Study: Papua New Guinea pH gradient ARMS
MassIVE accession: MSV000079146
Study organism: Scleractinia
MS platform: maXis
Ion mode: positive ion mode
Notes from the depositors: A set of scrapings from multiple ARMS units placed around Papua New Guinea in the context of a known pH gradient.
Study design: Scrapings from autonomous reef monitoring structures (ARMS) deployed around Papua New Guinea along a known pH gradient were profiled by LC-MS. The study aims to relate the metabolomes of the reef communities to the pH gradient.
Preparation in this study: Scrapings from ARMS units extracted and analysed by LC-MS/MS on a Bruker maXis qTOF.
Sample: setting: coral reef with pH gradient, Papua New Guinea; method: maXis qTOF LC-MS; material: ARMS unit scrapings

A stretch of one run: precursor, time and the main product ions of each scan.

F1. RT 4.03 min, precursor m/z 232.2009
mass,norm. int.
93.0700,54
97.0652,58
97.9889,49
109.0989,52
119.9629,64
130.9995,58
135.1201,60
138.1307,71
152.9438,51
157.9534,58
173.0762,69
192.9379,61
195.1817,53
196.1732,81
197.1738,54
206.1931,54
208.2063,54
209.1957,1000
210.1861,95
212.2476,49
222.1808,52
223.1950,358

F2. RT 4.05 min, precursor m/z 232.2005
mass,norm. int.
111.9822,120
115.9621,145
119.0834,131
119.9667,190
123.1196,113
125.9959,149
138.1302,120
143.0038,145
147.1373,154
148.0997,140
152.9462,174
158.9279,113
160.1369,131
175.9920,136
194.1892,118
195.1815,163
208.2098,170
209.1956,1000
210.1830,375
217.1826,163
223.1936,600
232.1978,262

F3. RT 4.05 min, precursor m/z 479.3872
mass,norm. int.
114.1322,74
196.0325,96
220.9293,72
236.8333,89
265.0993,116
291.8664,90
309.1418,90
325.2356,99
326.8491,72
337.1290,72
361.1251,89
364.9093,98
368.9961,99
391.1083,78
414.3299,109
414.9986,76
431.3573,85
443.3633,313
444.3805,109
461.3723,474
462.3731,199
479.3853,1000

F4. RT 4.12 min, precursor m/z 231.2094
mass,norm. int.
96.0775,158
98.9708,183
99.9868,186
126.1009,164
131.9670,169
134.9882,175
135.9727,161
137.1285,161
149.9728,178
151.1058,167
158.8927,183
158.9328,181
168.1373,197
176.9436,203
189.9229,183
195.0639,161
208.1598,161
212.2078,169
212.2368,158
217.1884,181
222.2073,189
231.2081,1000

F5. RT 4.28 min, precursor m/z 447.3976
mass,norm. int.
130.9308,39
165.1593,30
173.0775,48
206.9351,39
207.1928,37
222.1838,104
224.9431,38
225.2047,39
237.2401,34
238.2094,44
279.1750,32
300.9036,39
309.0429,46
309.9217,63
320.8743,59
403.8472,44
405.1881,32
412.3784,34
418.3651,55
429.3785,55
445.3643,42
447.3934,1000

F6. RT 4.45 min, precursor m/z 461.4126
mass,norm. int.
170.0886,165
191.0709,150
205.9062,128
218.1955,140
222.1882,181
224.2010,143
230.9590,212
232.9686,122
243.1719,122
247.2169,134
256.1516,174
275.1006,131
324.8623,112
342.9086,174
357.1685,125
382.8244,171
389.8498,174
415.1930,146
433.3848,171
441.9825,178
444.4083,184
461.4106,1000

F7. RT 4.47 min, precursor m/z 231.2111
mass,norm. int.
97.9908,110
103.9638,112
119.0854,142
126.1231,142
127.1174,119
135.0806,201
140.9157,217
142.9690,89
143.9989,137
182.9366,119
184.1337,105
196.1716,126
203.1085,112
204.9211,123
208.1939,139
210.2264,110
210.9542,121
211.1653,87
212.2396,91
215.0906,91
217.1971,130
231.2079,1000

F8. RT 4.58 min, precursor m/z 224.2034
mass,norm. int.
97.9809,40
99.9688,70
101.9482,102
109.1029,40
111.0762,60
124.1129,38
137.9698,41
138.1277,44
152.9509,36
168.9665,36
181.1831,36
196.1687,35
197.1595,42
208.2060,106
208.2343,38
210.1845,87
212.1670,42
215.1970,109
220.2074,68
222.1820,71
222.2221,59
224.2013,1000

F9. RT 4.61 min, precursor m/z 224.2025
mass,norm. int.
101.9486,482
107.0834,482
116.9708,527
117.9608,518
118.1165,813
118.8726,456
119.9600,482
121.0983,536
138.9311,429
157.0839,482
178.1633,491
179.1635,509
181.9822,447
182.9042,500
184.1741,464
193.0648,536
196.1687,598
200.9895,464
202.9666,518
208.0390,536
211.1680,438
215.1954,1000

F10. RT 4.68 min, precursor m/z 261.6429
mass,norm. int.
107.0892,563
113.9856,678
121.1009,598
141.0459,586
141.0743,644
149.1333,609
162.0036,655
167.0683,586
171.0785,908
176.1506,609
176.9889,552
179.1027,644
188.9178,598
201.1312,689
209.1001,666
211.1422,517
216.1312,839
243.0265,747
244.1322,609
244.2255,1000
247.1672,632
255.1306,747

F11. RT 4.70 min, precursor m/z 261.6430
mass,norm. int.
105.0691,509
109.0989,500
120.0845,509
129.0162,629
143.0548,528
152.8921,407
152.9241,463
152.9782,546
185.1291,565
195.1113,435
196.9698,454
202.0606,1000
204.1225,518
210.9544,583
213.1308,565
214.0063,518
215.1753,472
219.0814,417
224.1294,629
233.1480,481
237.1151,518
244.1289,565

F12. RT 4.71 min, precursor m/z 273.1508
mass,norm. int.
107.0870,373
131.0855,267
154.0533,260
154.9910,281
162.0693,253
175.0981,233
189.1173,346
190.0835,339
210.0933,260
212.8230,247
226.1208,541
235.1303,719
244.1314,1000
253.1363,414
254.1268,250
264.1388,243

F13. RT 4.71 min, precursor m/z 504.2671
mass,norm. int.
128.0753,137
247.9623,110
284.9682,95
310.9500,110
324.8947,90
326.9535,120
338.1785,107
357.0897,90
370.8487,135
377.1490,150
380.9073,130
401.1772,90
412.2867,132
414.7270,90
424.8226,102
453.2286,92
456.1823,112
478.3922,110
486.2507,100
502.4471,112
502.4809,97
504.2639,1000

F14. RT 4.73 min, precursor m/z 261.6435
mass,norm. int.
109.1049,1000
114.9178,671
119.0809,534
126.0381,602
135.9492,438
144.0440,383
153.1256,712
176.9459,643
199.1428,699
203.0515,740
209.0591,822
214.9138,616
220.1101,602
220.9347,397
226.1477,931
236.8603,383
240.9421,671
241.2697,726
244.1314,740
246.1255,520
247.0756,767
254.9517,575

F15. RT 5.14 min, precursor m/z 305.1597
mass,norm. int.
102.0932,54
130.9993,46
138.9663,66
142.9761,131
152.9436,66
193.1229,53
197.0199,98
208.9817,65
209.0939,97
214.9270,61
241.8948,80
245.0810,76
246.0852,114
247.1259,95
262.9323,100
263.1551,80
269.8672,53
280.0707,95
302.0685,41
305.1561,1000

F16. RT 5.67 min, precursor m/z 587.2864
mass,norm. int.
107.9664,127
150.0063,82
168.0798,88
172.0924,90
173.0783,544
212.9062,125
266.8865,86
289.0262,116
291.1719,86
307.1526,151
328.9342,116
344.8632,84
380.1408,88
410.9080,124
411.1864,92
437.1915,1000
437.2905,86
438.1949,506
439.1949,108
521.3490,114
543.3517,90
546.2875,90

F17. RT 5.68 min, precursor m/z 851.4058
mass,norm. int.
158.9598,161
226.9556,183
259.9101,98
349.9301,113
356.9189,95
398.9184,141
424.8823,116
437.1918,1000
437.2530,136
438.1913,440
438.2565,90
439.2035,224
576.1856,90
597.3674,93
654.8026,123
658.8013,90
659.8029,141
696.7705,131
706.7663,88
739.0136,85
739.6684,85
742.4965,101

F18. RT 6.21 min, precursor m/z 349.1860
mass,norm. int.
158.9277,161
171.9442,183
191.0378,50
191.1038,149
233.0900,121
240.2634,192
249.1826,118
273.1729,127
282.9022,139
283.0596,118
289.1457,158
304.9359,161
309.1800,136
313.1997,149
349.1808,1000

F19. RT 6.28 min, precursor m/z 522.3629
mass,norm. int.
104.1059,218
111.0784,100
125.0037,105
173.0839,95
184.0740,1000
185.0807,156
207.2219,69
236.1466,200
247.9496,95
248.9220,63
281.1243,88
283.9712,76
305.2037,58
333.2047,76
335.2276,118
336.1684,111
336.8949,109
339.2808,83
392.8694,67
447.2867,104
494.7925,56
506.2036,86

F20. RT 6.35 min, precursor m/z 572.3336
mass,norm. int.
104.1066,423
181.1619,93
184.0731,165
185.0776,70
196.0743,74
236.9191,79
248.9567,96
384.8795,73
401.2379,67
421.2656,83
423.2490,122
438.1377,74
445.2685,1000
445.3656,76
446.2729,303
468.2608,93
469.2518,77
489.2395,82
504.3395,346
511.1953,82
511.2717,120
516.3694,71

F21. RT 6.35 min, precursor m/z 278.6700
mass,norm. int.
100.9903,274
104.1061,921
112.9902,1000
118.9177,279
124.9993,246
136.9343,293
149.0164,288
162.9453,512
169.0081,284
171.0348,270
180.9575,377
184.0751,637
187.0267,284
192.9546,595
207.9992,260
210.9655,367
212.9449,233
222.0192,433
240.0325,242
258.0398,442
261.1714,349
270.1619,312

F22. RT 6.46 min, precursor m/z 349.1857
mass,norm. int.
193.1620,706
231.0258,853
232.8686,529
235.1183,853
242.2885,529
254.9112,661
259.1259,764
293.2622,1000
307.1891,632

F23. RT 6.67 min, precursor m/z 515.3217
mass,norm. int.
104.1066,210
109.0639,38
139.0174,80
146.9809,34
158.9628,40
173.0815,55
185.0422,41
226.9488,25
244.9917,31
319.1247,38
321.0617,27
345.2355,25
363.2169,31
372.1698,28
395.1978,30
444.3428,33
451.1437,29
459.2881,342
460.2752,40
463.0058,38
482.8003,40
515.3200,1000

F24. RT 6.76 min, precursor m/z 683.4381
mass,norm. int.
121.0113,114
158.9660,95
215.9912,89
216.9165,95
226.9523,76
295.1711,79
297.1782,69
361.2585,95
371.1854,86
372.1962,65
396.2389,65
397.2339,93
398.8380,72
403.2458,103
460.8713,87
464.8447,75
500.8197,75
539.1055,65
576.8541,72
639.3721,70
681.8375,81
683.4344,1000

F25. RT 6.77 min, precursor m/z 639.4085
mass,norm. int.
125.9452,103
135.0557,105
200.9481,91
241.0698,118
265.9465,103
286.2034,132
301.1470,91
311.9273,96
326.2926,87
365.1233,134
371.1871,150
388.0339,121
418.8521,83
419.8832,91
517.0947,109
535.3368,87
550.1918,103
550.2245,89
583.4307,87
587.8278,94
636.3965,89
639.4086,1000

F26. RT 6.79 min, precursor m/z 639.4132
mass,norm. int.
129.9857,101
191.1400,73
200.9506,76
217.0246,64
252.9135,71
288.9264,87
327.2383,65
334.8458,73
336.9211,93
362.2155,61
371.1733,179
375.2504,64
379.3325,81
409.3225,90
418.8922,79
435.8875,71
494.3287,93
520.8523,76
546.3651,62
594.3342,93
623.4388,87
639.4067,1000

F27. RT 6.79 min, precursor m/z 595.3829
mass,norm. int.
137.0565,122
165.0858,160
183.1363,116
200.9506,97
211.0790,119
223.9601,122
264.8793,124
281.1783,124
316.2368,113
317.1151,99
318.1223,110
337.9045,124
342.8982,122
351.1021,110
375.1926,135
392.9215,119
418.8881,110
420.8741,102
534.8756,110
539.2201,144
592.4052,110
595.3824,1000

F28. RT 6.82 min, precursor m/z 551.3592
mass,norm. int.
107.9626,130
149.1355,153
158.9703,169
159.1184,98
183.0847,107
184.0729,237
214.0526,98
220.9409,114
258.1269,125
271.1209,180
319.2300,125
328.9353,107
337.0920,118
351.1721,130
354.8702,107
389.3075,130
463.3679,118
481.1642,118
492.8022,125
514.7962,125
516.2738,121
551.3578,1000

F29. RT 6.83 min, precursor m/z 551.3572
mass,norm. int.
103.0364,110
109.1070,103
150.1311,99
183.8205,106
184.0725,570
258.1076,112
262.9452,105
264.0565,93
279.2187,91
288.9188,87
291.1897,129
302.0789,101
410.8407,93
418.1947,105
427.9081,89
435.3131,101
435.8738,120
445.3607,101
482.2822,108
482.8549,87
506.1584,87
551.3561,1000

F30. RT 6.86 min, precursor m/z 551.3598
mass,norm. int.
53.9769,101
74.8757,111
129.9878,97
184.0740,550
184.2204,80
186.1891,86
191.0655,92
200.9430,99
232.9262,111
241.0045,109
262.9327,94
286.0107,86
300.8457,94
300.9217,99
304.8876,80
400.1816,122
416.2076,109
463.4798,90
479.3721,118
482.7944,92
502.9807,105
551.3569,1000

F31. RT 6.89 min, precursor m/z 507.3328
mass,norm. int.
104.1073,1000
124.9970,255
149.0140,68
168.0899,90
184.0720,365
200.9671,130
203.0688,75
220.9374,80
251.0838,85
281.8689,72
287.1694,87
288.9292,78
302.8752,95
344.8755,73
371.1742,80
419.0175,90
423.1954,82
440.8116,77
457.2239,75
475.3106,85
505.3251,103
507.3267,827

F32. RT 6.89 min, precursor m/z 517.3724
mass,norm. int.
158.9639,169
159.1235,131
175.9575,84
183.9745,107
226.9629,94
243.9390,99
281.9725,136
297.1461,119
313.2738,117
384.1884,119
385.1915,82
385.2306,84
399.2141,144
400.3402,149
415.3267,117
424.1539,84
433.2534,174
448.8411,107
459.3200,102
479.2192,136
481.5049,122
517.3707,1000

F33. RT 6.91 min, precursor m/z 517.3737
mass,norm. int.
104.1058,129
107.9604,93
194.9386,102
241.0720,131
262.9257,108
278.0890,102
281.0472,133
291.2303,144
304.9391,95
306.1915,97
326.8988,77
333.2370,122
336.8871,90
347.2037,104
347.2537,124
362.2598,111
394.1006,77
445.2975,90
460.2839,124
480.3782,93
487.2816,81
517.3727,1000

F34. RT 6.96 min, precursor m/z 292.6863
mass,norm. int.
104.1059,1000
107.0999,186
112.9933,319
125.0013,253
132.0011,178
136.9274,275
139.0320,200
154.9337,186
180.9604,275
184.0736,892
192.9550,347
198.9632,264
208.0074,231
210.9652,450
222.0206,181
228.9800,253
236.9765,236
240.0285,339
254.9934,472
275.1784,247
277.9597,175
292.6829,275

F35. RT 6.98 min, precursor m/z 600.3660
mass,norm. int.
104.1067,594
105.1082,100
207.1075,79
226.9480,81
249.1640,82
260.0203,79
326.8922,82
429.2766,85
451.2491,89
473.2993,1000
473.3778,79
474.3033,268
475.2927,176
475.4975,81
476.9351,82
483.3017,107
497.2571,84
516.2652,86
532.2407,86
532.3745,849
533.3803,161
566.3466,88

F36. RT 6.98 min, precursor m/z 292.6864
mass,norm. int.
104.1060,592
112.9887,291
123.0798,367
130.0309,439
131.0025,332
136.9277,275
141.1593,291
153.1161,250
158.0409,663
172.9531,301
178.0440,245
184.0729,1000
192.9590,658
208.0049,245
210.9727,577
228.9793,592
254.1585,459
258.0336,577
273.1468,286
275.1785,719
284.1792,255
291.1646,326

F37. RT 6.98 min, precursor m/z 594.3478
mass,norm. int.
104.1060,1000
180.9592,254
223.0494,152
236.9864,160
240.0279,195
253.9142,163
270.0180,157
277.1577,160
295.0465,157
301.2255,155
304.9222,198
349.2953,157
395.6832,169
445.2479,216
481.2525,160
489.2619,434
489.3406,175
493.2578,163
493.3771,172
549.3502,160
550.2041,166
594.3512,376

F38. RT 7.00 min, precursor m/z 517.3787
mass,norm. int.
124.9972,80
140.0644,95
158.9619,185
165.0883,78
176.9986,182
220.9444,104
231.0350,111
272.7296,92
277.1382,125
309.9335,83
334.2342,97
429.2747,199
430.2815,139
439.3048,97
440.2971,83
457.2674,88
457.3060,126
458.3196,90
473.3048,81
477.2530,87
515.3529,81
517.3722,1000

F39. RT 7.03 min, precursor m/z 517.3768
mass,norm. int.
104.1102,144
176.9889,229
217.1154,155
236.1388,147
259.0523,157
288.9161,98
304.9087,106
324.6548,160
328.2037,119
342.3160,101
367.3201,134
376.3223,98
378.8906,119
397.2053,129
429.2732,320
439.2927,113
457.3040,206
458.3175,247
473.3264,131
498.1678,126
515.3076,111
517.3753,1000

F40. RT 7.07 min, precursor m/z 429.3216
mass,norm. int.
158.9654,82
166.0560,75
189.0132,101
189.0351,36
208.9473,70
214.9213,51
241.0384,61
249.1074,113
262.9229,67
264.9048,77
311.2974,113
336.3546,61
356.2552,56
357.2626,107
405.3654,63
427.2008,56
429.3201,1000

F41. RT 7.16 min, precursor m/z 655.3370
mass,norm. int.
148.0514,706
226.9508,1000
262.9233,618
307.9326,441
317.9057,618
336.9174,490
355.1859,324
366.8892,480
372.9907,314
380.8844,422
382.8328,343
392.8701,392
400.2255,392
414.7274,392
440.8458,392
465.2686,530
487.3226,520
490.8612,363
534.3876,392
539.1552,353
544.3664,461
610.3596,373

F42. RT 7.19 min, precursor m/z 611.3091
mass,norm. int.
89.0592,112
104.1103,129
197.0762,97
200.9576,140
237.1797,109
262.9265,103
270.9872,116
272.9333,97
286.0345,109
308.9112,105
336.9284,94
388.2096,88
423.1348,116
466.2608,99
487.3150,107
505.3048,92
525.1577,124
546.3766,133
570.1711,103
608.4240,86
609.3915,94
611.3070,1000

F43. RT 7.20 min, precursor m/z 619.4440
mass,norm. int.
104.1058,97
144.0897,89
209.1286,109
215.0581,94
226.9539,85
270.9670,99
288.9292,89
295.0982,101
330.9091,75
333.2447,89
360.9017,75
365.1334,76
368.9041,95
377.1797,90
436.8344,80
507.2697,99
508.0410,75
517.8080,95
526.2249,90
532.3782,97
613.8052,73
619.4421,1000

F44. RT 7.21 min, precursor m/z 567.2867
mass,norm. int.
149.0480,109
158.9659,114
166.9420,97
174.9558,146
184.0715,107
189.0515,100
193.0871,104
226.9505,253
226.9809,107
233.0658,102
243.9422,121
264.0470,107
320.0805,125
322.2704,100
324.9950,132
371.1551,102
372.2640,114
418.2032,104
444.3868,97
457.8838,109
565.2528,104
567.2819,1000

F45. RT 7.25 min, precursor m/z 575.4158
mass,norm. int.
104.1085,160
107.9629,129
173.0843,145
184.0775,190
200.9535,150
204.1512,109
274.1151,117
288.9095,129
295.1536,143
304.9128,143
309.2157,119
312.9329,107
346.0934,121
366.8741,105
441.1302,129
465.3375,105
481.8597,112
513.3453,152
525.7875,131
547.3378,109
573.3692,112
575.4132,1000

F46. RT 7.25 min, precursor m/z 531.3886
mass,norm. int.
104.1072,145
146.9734,103
166.9423,139
194.9352,107
204.0858,89
278.9236,101
304.9297,87
310.9259,85
324.8809,101
330.9026,114
334.8786,98
342.9092,132
344.2631,85
357.1467,132
395.1813,114
400.7792,96
413.1282,96
429.2731,101
473.2991,519
474.3020,468
529.4033,89
531.3852,1000

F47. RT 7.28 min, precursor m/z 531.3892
mass,norm. int.
104.1052,172
120.0800,69
123.0820,71
146.9803,82
251.1343,69
264.1279,121
274.9125,79
324.8874,74
333.1357,101
337.2128,98
380.8838,79
405.8102,71
417.2962,84
432.8505,93
464.8516,69
468.8679,76
471.2583,72
473.2963,167
474.3005,126
527.3345,77
529.2512,90
531.3849,1000

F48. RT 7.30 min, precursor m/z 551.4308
mass,norm. int.
104.1067,1000
124.9992,122
166.0662,151
173.0760,134
179.0623,97
184.0762,164
216.9390,99
250.1951,146
260.9258,87
277.1504,92
278.9029,104
311.2690,141
341.1417,102
370.9862,171
422.8554,114
465.2590,92
475.8659,112
481.2645,107
489.3135,99
490.3311,221
540.8096,159
551.4240,154

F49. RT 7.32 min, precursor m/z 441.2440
mass,norm. int.
135.0993,984
137.0960,968
138.8774,758
167.0758,839
173.0736,1000
209.1201,758
210.9632,613
236.9129,871
238.9052,726
248.9159,855
306.1295,677
319.1911,742
331.0977,742
339.2077,581
356.9319,500
374.1597,355
383.0661,952
401.1334,290
405.2013,484

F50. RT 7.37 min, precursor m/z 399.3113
mass,norm. int.
177.0072,221
189.0161,134
194.9389,161
210.0824,85
217.0946,109
235.0694,194
266.9267,120
267.1056,128
268.1376,178
269.2239,120
283.2608,134
302.1796,120
332.2285,112
341.1972,98
356.1652,79
399.3081,1000

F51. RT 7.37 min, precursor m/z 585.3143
mass,norm. int.
124.1242,103
133.0002,140
143.0929,105
146.9828,112
177.1273,122
196.9754,131
198.9754,625
199.9726,107
216.9880,208
239.1205,118
251.0398,109
288.9294,101
294.9377,103
314.8505,99
369.3347,148
475.2980,120
493.2714,217
496.8046,114
511.2897,148
528.3087,152
582.3479,114
585.3129,1000

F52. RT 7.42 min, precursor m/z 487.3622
mass,norm. int.
129.9836,109
138.1001,105
158.9633,91
220.9328,71
224.9085,128
229.0792,111
235.9801,105
300.9149,128
315.1550,87
316.9913,75
317.2146,97
319.2382,128
321.9000,91
324.9457,105
340.8783,119
341.2936,83
419.1743,83
419.3122,105
439.1932,83
472.3187,83
485.3263,87
487.3588,1000

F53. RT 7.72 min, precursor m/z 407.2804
mass,norm. int.
134.0192,219
158.9659,160
176.0691,156
187.0272,177
234.9602,56
242.9184,125
249.1459,135
281.1755,194
282.1774,274
295.1539,316
295.1916,170
296.2046,73
331.1638,104
339.2417,111
342.1252,118
367.1758,184
402.4270,62
405.1744,80
405.3007,188
405.3387,76
407.2755,1000

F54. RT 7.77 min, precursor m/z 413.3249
mass,norm. int.
127.1130,166
155.0280,122
162.9368,135
165.0189,130
167.1039,157
173.0708,160
209.1803,127
253.1092,144
265.1833,174
295.1957,124
296.1247,224
297.2147,146
302.1378,138
304.2655,180
343.2180,174
353.2563,138
367.2736,127
367.3003,138
368.2086,135
369.1869,116
386.2194,193
413.3200,1000

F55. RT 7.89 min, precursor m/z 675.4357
mass,norm. int.
97.0670,125
119.0810,116
158.9627,129
159.1183,163
160.9941,125
177.1685,88
343.1957,95
345.2080,88
349.2103,1000
349.3320,99
350.2152,198
351.2130,97
372.3020,90
391.1826,99
405.1806,125
437.8162,116
463.2777,88
471.1498,116
487.2817,144
521.1642,112
653.4594,103
673.4143,90

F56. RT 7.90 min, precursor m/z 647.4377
mass,norm. int.
169.9717,139
200.9641,105
222.9450,124
242.1269,112
288.9154,115
318.0788,120
324.2632,105
327.2121,112
343.1948,1000
343.2473,105
344.1907,213
345.2107,215
349.2094,306
352.9195,108
361.2031,373
366.3433,139
373.9243,112
392.9006,98
424.8752,120
429.1935,98
468.8415,108
483.1347,98

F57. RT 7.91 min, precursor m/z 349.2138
mass,norm. int.
101.0561,782
150.1286,746
167.0189,982
209.0793,436
230.0582,582
256.7854,291
259.2053,746
269.1515,1000
329.2130,691
341.2443,818

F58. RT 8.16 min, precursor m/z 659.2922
mass,norm. int.
153.0548,146
158.9607,133
169.0989,114
179.1055,135
200.9507,111
226.9542,114
313.2111,117
319.2628,144
333.1655,141
336.9395,114
373.8985,117
388.8296,122
403.8569,127
411.1283,125
506.3524,100
519.9444,111
522.3204,108
574.4562,138
575.2292,154
588.3530,108
639.2755,106
659.2905,1000

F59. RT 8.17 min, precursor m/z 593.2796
mass,norm. int.
181.0979,123
190.9392,118
200.9443,139
217.1155,144
219.0287,125
226.9484,142
254.1113,147
288.9163,101
295.1433,111
302.2112,132
304.9158,118
307.1928,130
314.2263,156
383.4211,130
392.8939,139
433.2324,118
460.2001,137
533.2579,197
534.2569,96
590.2662,103
591.2239,101
593.2773,1000

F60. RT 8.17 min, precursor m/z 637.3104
mass,norm. int.
141.1618,90
158.9649,166
226.9526,369
227.9509,148
262.9202,125
338.0326,199
364.2376,96
376.1762,127
393.0848,252
427.3168,105
427.8765,107
525.1794,352
526.1817,129
532.3517,102
544.3342,92
581.2426,1000
582.2484,486
583.2314,123
583.2686,121
585.6288,107
635.3969,98
637.3053,307

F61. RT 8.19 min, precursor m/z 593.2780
mass,norm. int.
107.9667,104
129.9831,80
211.9555,76
220.9320,108
236.9156,114
285.9329,100
310.3112,80
324.8656,98
330.2467,94
420.4280,86
437.1878,78
467.1927,110
473.2560,90
506.2435,82
514.4123,78
529.1683,96
533.2527,90
533.3839,80
544.8250,82
553.4526,100
591.4028,92
593.2740,1000

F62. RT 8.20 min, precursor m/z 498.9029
mass,norm. int.
90.9793,134
135.0829,108
158.9631,313
191.0322,147
226.9472,1000
227.9442,161
292.9209,92
294.9374,92
296.1656,140
328.9352,134
341.2335,113
363.2214,347
387.2290,108
412.1891,116
421.2282,121
429.3008,129
431.2162,100
434.2840,89
496.3218,116
496.3915,155
496.8324,268
497.3260,147

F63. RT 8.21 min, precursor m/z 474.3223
mass,norm. int.
109.0486,162
124.0506,149
133.9884,162
138.0221,146
149.0622,136
200.9546,331
221.1786,208
224.9251,172
226.9557,146
243.9446,260
250.1783,153
363.1803,156
378.9199,110
382.7025,140
401.2595,136
415.2809,175
428.1914,234
438.1861,143
457.2950,162
472.3598,127
472.7616,211
474.3180,1000
